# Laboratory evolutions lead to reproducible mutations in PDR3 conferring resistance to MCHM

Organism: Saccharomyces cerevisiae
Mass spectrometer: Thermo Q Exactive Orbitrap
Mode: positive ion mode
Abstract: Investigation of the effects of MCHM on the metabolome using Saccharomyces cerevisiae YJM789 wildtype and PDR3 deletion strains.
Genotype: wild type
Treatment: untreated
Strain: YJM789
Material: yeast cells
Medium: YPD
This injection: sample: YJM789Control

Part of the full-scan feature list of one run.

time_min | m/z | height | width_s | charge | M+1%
2.89 | 314.656 | 2.0e6 | 5 | 2 | 28
2.90 | 117.576 | 4.4e6 | 4 | - | -
2.90 | 133.584 | 3.6e6 | 4 | - | -
2.90 | 234.145 | 2.7e6 | 5 | - | -
2.90 | 426.720 | 2.4e6 | 3 | 2 | 36
2.90 | 406.207 | 2.3e6 | 5 | 2 | 39
2.90 | 138.066 | 2.0e6 | 5 | - | -
2.91 | 61.040 | 5.3e7 | 10 | - | -
2.91 | 392.204 | 5.7e6 | 4 | 2 | 42
2.91 | 483.244 | 5.2e6 | 4 | 2 | 44
2.91 | 217.604 | 5.2e6 | 4 | 2 | 17
2.91 | 294.641 | 4.9e6 | 5 | 2 | 26
2.91 | 287.645 | 4.0e6 | 4 | 2 | 24
2.91 | 224.611 | 3.5e6 | 4 | 2 | 19
2.91 | 470.236 | 2.7e6 | 4 | 2 | 51
2.91 | 210.608 | 2.6e6 | 4 | 2 | 13
2.91 | 409.188 | 2.3e6 | 5 | 2 | 35
2.93 | 130.534 | 1.4e7 | 22 | - | -
2.93 | 119.523 | 6.1e6 | 5 | - | -
2.94 | 89.507 | 2.6e7 | 9 | - | -
2.94 | 110.522 | 2.1e7 | 14 | - | -
2.94 | 547.766 | 2.6e6 | 4 | 2 | 60
2.94 | 68.994 | 2.5e6 | 6 | - | -
2.94 | 666.831 | 2.1e6 | 4 | 2 | 74
2.95 | 309.646 | 2.4e6 | 4 | 2 | 29
2.95 | 168.082 | 2.3e6 | 5 | 2 | 17
2.97 | 327.141 | 2.0e6 | 4 | - | -
2.98 | 119.523 | 6.4e6 | 4 | - | -
2.99 | 111.040 | 6.9e6 | 22 | - | -
2.99 | 81.521 | 2.6e6 | 18 | - | -
2.99 | 144.982 | 2.0e6 | 10 | - | -
3.03 | 83.061 | 1.2e8 | 4 | - | -
3.03 | 64.017 | 7.1e6 | 3 | - | -
3.07 | 270.821 | 3.9e6 | 4 | 3 | 42
3.09 | 61.041 | 5.5e7 | 7 | - | -
3.09 | 90.508 | 1.3e7 | 3 | - | -
3.09 | 102.067 | 4.0e6 | 10 | - | -
3.10 | 185.984 | 5.3e6 | 4 | - | -
3.10 | 120.026 | 3.1e6 | 2 | - | -
3.10 | 100.012 | 3.1e6 | 3 | - | -
3.10 | 91.007 | 2.2e6 | 4 | - | -
3.11 | 111.021 | 2.5e8 | 5 | 1 | 0
3.11 | 83.061 | 1.3e8 | 4 | - | -
3.11 | 131.534 | 1.2e8 | 5 | 1 | 0
3.11 | 132.532 | 4.6e7 | 5 | - | -
3.11 | 111.520 | 2.4e7 | 4 | - | -
3.11 | 111.522 | 2.1e7 | 5 | - | -
3.11 | 186.981 | 1.7e7 | 5 | 1 | 5
3.11 | 156.991 | 1.6e7 | 5 | 1 | 4
3.11 | 132.035 | 1.3e7 | 5 | - | -
3.11 | 226.012 | 1.3e7 | 5 | 1 | 7
3.11 | 139.988 | 1.3e7 | 5 | 1 | 4
3.11 | 112.520 | 8.5e6 | 5 | - | -
3.11 | 91.505 | 8.1e6 | 5 | - | -
3.11 | 64.017 | 8.1e6 | 12 | - | -
3.11 | 99.513 | 5.2e6 | 4 | - | -
3.11 | 133.033 | 4.5e6 | 5 | - | -
3.11 | 181.015 | 3.9e6 | 5 | 1 | 6
3.11 | 114.017 | 3.9e6 | 5 | - | -
3.11 | 112.519 | 3.1e6 | 5 | - | -
3.11 | 95.045 | 2.5e6 | 3 | - | -
3.11 | 100.511 | 2.3e6 | 4 | - | -
3.11 | 140.996 | 2.2e6 | 5 | - | -
3.11 | 115.964 | 2.0e6 | 5 | - | -
3.11 | 132.032 | 2.0e6 | 6 | - | -
3.13 | 119.523 | 7.5e6 | 8 | 1 | 4
3.14 | 110.021 | 2.9e8 | 23 | 1 | 0
3.14 | 182.985 | 7.1e7 | 22 | 1 | 5
3.14 | 94.046 | 4.1e7 | 3 | 1 | 2
3.14 | 102.034 | 2.8e7 | 19 | - | -
3.14 | 98.513 | 2.7e7 | 22 | - | -
3.14 | 109.522 | 1.4e7 | 6 | - | -
3.14 | 196.017 | 6.0e6 | 23 | 1 | 6
3.14 | 201.991 | 5.7e6 | 22 | - | -
3.14 | 181.989 | 4.1e6 | 6 | - | -
3.14 | 110.521 | 3.9e6 | 22 | - | -
3.14 | 328.916 | 3.7e6 | 7 | 1 | 13
3.14 | 68.994 | 2.8e6 | 12 | - | -
3.15 | 83.061 | 1.1e8 | 3 | - | -
3.15 | 154.990 | 4.2e7 | 22 | 1 | 4
3.15 | 89.507 | 2.8e7 | 13 | - | -
3.15 | 110.522 | 2.5e7 | 9 | - | -
3.15 | 109.023 | 1.7e7 | 23 | 1 | 1
3.15 | 114.559 | 8.0e6 | 3 | - | -
3.15 | 224.012 | 7.4e6 | 22 | 1 | 7
3.15 | 141.959 | 5.9e6 | 22 | 1 | 3
3.15 | 113.964 | 5.7e6 | 22 | 1 | 3
3.15 | 180.990 | 4.7e6 | 22 | 1 | 6
3.15 | 110.519 | 3.7e6 | 9 | - | -
3.15 | 152.995 | 2.6e6 | 22 | 1 | 6
3.17 | 94.046 | 6.7e7 | 4 | 1 | 1
3.17 | 61.041 | 4.5e7 | 5 | - | -
3.17 | 151.036 | 1.3e7 | 5 | 1 | 4
3.17 | 95.045 | 1.0e7 | 4 | - | -
3.17 | 94.546 | 8.6e6 | 5 | - | -
3.17 | 123.041 | 6.7e6 | 5 | 1 | 4
3.17 | 94.547 | 5.6e6 | 5 | - | -
3.17 | 164.067 | 3.8e6 | 5 | 1 | 12
3.17 | 103.549 | 3.7e6 | 5 | - | -
3.17 | 144.982 | 3.2e6 | 10 | - | -
3.17 | 192.062 | 2.6e6 | 5 | - | -
3.17 | 169.978 | 2.3e6 | 63 | - | -
3.17 | 82.538 | 2.0e6 | 5 | - | -
3.19 | 264.151 | 4.2e6 | 4 | 2 | 24
3.21 | 176.436 | 5.4e6 | 4 | 3 | 26
3.21 | 506.909 | 4.1e6 | 3 | 3 | 70
3.21 | 190.980 | 4.1e6 | 4 | 1 | 6
3.21 | 139.018 | 4.1e6 | 16 | - | -
3.22 | 144.982 | 3.7e6 | 3 | - | -
3.22 | 142.590 | 3.3e6 | 4 | - | -
3.22 | 195.994 | 3.2e6 | 24 | - | -
3.23 | 81.521 | 1.1e7 | 4 | - | -
3.25 | 560.927 | 3.5e6 | 4 | 3 | 95
3.26 | 174.999 | 4.6e6 | 8 | 2 | 12
3.26 | 102.533 | 4.6e6 | 3 | 1 | 4
3.26 | 99.532 | 4.4e6 | 3 | - | -
3.26 | 61.008 | 4.1e6 | 3 | - | -
3.27 | 102.034 | 3.3e8 | 6 | 1 | 0
3.27 | 122.548 | 1.4e8 | 9 | 1 | 1
3.27 | 167.013 | 9.0e7 | 7 | 1 | 5
3.27 | 81.521 | 4.0e7 | 3 | - | -
3.27 | 111.537 | 3.3e7 | 9 | - | -
3.27 | 102.536 | 2.7e7 | 9 | - | -
3.27 | 90.527 | 2.1e7 | 4 | - | -
3.27 | 123.049 | 1.4e7 | 9 | - | -
3.27 | 208.040 | 1.3e7 | 8 | 1 | 8
3.27 | 125.987 | 1.2e7 | 7 | 1 | 3
3.27 | 186.019 | 5.5e6 | 14 | 1 | 5
3.27 | 296.971 | 3.2e6 | 6 | 1 | 10
3.27 | 180.045 | 3.2e6 | 9 | 1 | 10
3.27 | 312.943 | 3.1e6 | 8 | 1 | 8
3.27 | 100.029 | 3.0e6 | 9 | - | -
3.27 | 145.515 | 3.0e6 | 22 | 1 | 14
3.27 | 82.023 | 2.5e6 | 7 | - | -
3.27 | 255.944 | 2.5e6 | 6 | - | -
3.27 | 123.046 | 2.2e6 | 9 | - | -
3.27 | 112.039 | 2.2e6 | 9 | - | -
3.27 | 103.032 | 2.1e6 | 8 | - | -
3.27 | 70.013 | 1.9e6 | 7 | - | -
3.29 | 111.040 | 9.1e7 | 7 | 1 | 0
3.29 | 139.018 | 2.5e7 | 10 | 1 | 4
3.29 | 111.541 | 8.5e6 | 7 | - | -
3.29 | 97.992 | 8.0e6 | 9 | - | -
3.29 | 132.050 | 5.5e6 | 12 | - | -
3.29 | 91.024 | 3.0e6 | 6 | - | -
3.29 | 185.024 | 2.2e6 | 6 | - | -
3.29 | 218.985 | 2.0e6 | 15 | - | -
3.31 | 291.479 | 2.6e6 | 5 | 3 | 46
3.33 | 61.041 | 4.7e7 | 8 | - | -
3.35 | 109.023 | 4.2e6 | 5 | - | -
3.38 | 61.041 | 5.0e7 | 2 | - | -
3.38 | 243.151 | 2.0e6 | 6 | 2 | 21
3.41 | 102.067 | 4.0e6 | 6 | - | -
3.42 | 61.041 | 6.4e7 | 3 | - | -
3.47 | 89.507 | 5.6e6 | 10 | - | -
3.50 | 83.061 | 1.1e8 | 19 | 1 | 0
3.57 | 90.527 | 5.4e6 | 21 | - | -
3.66 | 112.019 | 2.7e6 | 6 | - | -
3.70 | 61.041 | 6.2e7 | 18 | - | -
3.71 | 83.061 | 1.2e8 | 10 | - | -
3.78 | 171.993 | 3.2e6 | 38 | - | -
3.79 | 61.040 | 6.1e7 | 8 | - | -
3.79 | 143.040 | 2.2e6 | 39 | - | -
3.83 | 199.988 | 7.7e6 | 63 | 1 | 5
3.83 | 158.962 | 3.2e6 | 63 | - | -
3.85 | 112.019 | 2.0e6 | 6 | 1 | 8
3.86 | 79.990 | 3.4e6 | 3 | - | -
3.87 | 89.507 | 5.3e6 | 11 | - | -
3.90 | 170.022 | 4.5e6 | 39 | - | -
3.91 | 64.017 | 7.8e6 | 46 | 1 | 3
3.93 | 61.041 | 7.3e7 | 7 | 1 | 0
3.93 | 102.067 | 7.9e6 | 31 | - | -
3.97 | 61.040 | 6.4e7 | 5 | - | -
4.04 | 83.061 | 1.8e8 | 11 | 1 | 5
4.04 | 60.045 | 7.4e6 | 5 | - | -
4.12 | 61.040 | 4.3e7 | 10 | - | -
4.13 | 83.061 | 1.5e8 | 10 | - | -
4.26 | 61.040 | 3.8e7 | 12 | - | -
4.28 | 144.982 | 5.2e6 | 4 | - | -
4.28 | 118.087 | 3.9e6 | 7 | - | -
4.32 | 64.017 | 9.0e6 | 5 | - | -
4.33 | 118.087 | 4.3e6 | 9 | - | -
4.33 | 112.087 | 2.8e6 | 12 | - | -
4.37 | 101.072 | 4.9e6 | 21 | - | -
4.38 | 144.982 | 8.1e6 | 9 | - | -
4.41 | 64.017 | 8.9e6 | 3 | - | -
4.42 | 83.061 | 4.8e7 | 17 | - | -
4.45 | 64.017 | 8.6e6 | 5 | - | -
4.48 | 101.072 | 5.5e6 | 7 | - | -
4.50 | 144.982 | 9.6e6 | 5 | - | -
4.50 | 102.128 | 5.9e6 | 9 | - | -
4.50 | 105.043 | 5.4e6 | 7 | - | -
4.50 | 146.981 | 4.0e6 | 16 | - | -
4.50 | 74.097 | 3.2e6 | 18 | - | -
4.50 | 112.087 | 3.1e6 | 14 | - | -
4.54 | 64.017 | 9.7e6 | 6 | - | -
4.54 | 105.043 | 5.6e6 | 3 | - | -
4.64 | 64.017 | 1.1e7 | 6 | - | -
4.64 | 144.982 | 1.0e7 | 11 | - | -
4.64 | 146.981 | 4.4e6 | 11 | - | -
4.68 | 102.128 | 1.3e7 | 10 | - | -
4.74 | 83.061 | 3.0e7 | 5 | - | -
4.76 | 102.128 | 1.6e7 | 7 | - | -
4.80 | 105.043 | 5.5e6 | 8 | - | -
4.81 | 146.981 | 5.6e6 | 3 | - | -
4.82 | 83.061 | 2.7e7 | 2 | - | -
4.85 | 74.097 | 7.0e6 | 6 | - | -
4.89 | 102.128 | 1.7e7 | 4 | - | -
